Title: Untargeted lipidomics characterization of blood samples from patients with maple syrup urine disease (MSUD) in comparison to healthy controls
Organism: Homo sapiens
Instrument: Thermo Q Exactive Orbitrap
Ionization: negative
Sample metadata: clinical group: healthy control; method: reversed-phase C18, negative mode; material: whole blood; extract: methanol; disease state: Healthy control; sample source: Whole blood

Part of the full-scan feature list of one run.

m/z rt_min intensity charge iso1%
143.1065 0.39 2.1e5 - -
475.2552 0.39 1.1e5 - -
148.0505 0.39 6.5e4 - -
163.0867 0.39 6.3e4 - -
206.0930 0.39 4.6e4 - -
425.2185 0.39 3.7e4 - -
126.0547 0.39 3.5e4 - -
236.1039 0.39 3.2e4 - -
594.3059 0.39 2.5e4 - -
271.9988 0.39 2.5e4 - -
261.1353 0.39 2.0e4 - -
478.1986 0.40 1.4e5 1 33
514.2845 0.40 1.2e5 1 28
427.2339 0.40 1.0e5 1 22
130.0398 0.40 6.1e4 - -
269.1509 0.40 5.8e4 - -
331.1917 0.40 4.9e4 - -
154.0863 0.40 4.9e4 - -
670.3022 0.40 4.7e4 - -
166.9741 0.40 4.6e4 - -
179.0817 0.40 4.4e4 - -
267.1145 0.40 3.8e4 - -
457.2448 0.40 3.6e4 - -
220.1088 0.40 3.4e4 - -
352.9971 0.40 3.3e4 - -
170.1177 0.40 3.0e4 - -
329.1761 0.40 2.9e4 - -
421.2235 0.40 1.2e5 1 28
346.9933 0.40 5.9e4 - -
451.2340 0.40 5.1e4 - -
473.2393 0.40 3.2e4 - -
299.1403 0.40 2.2e4 - -
344.9978 0.40 2.2e4 - -
395.2441 0.41 1.4e5 - -
270.0032 0.41 6.4e4 - -
446.2915 0.41 3.3e4 - -
469.2447 0.41 2.6e4 - -
167.1432 0.41 2.5e4 - -
207.1022 0.41 1.6e4 - -
548.2635 0.42 1.5e5 - -
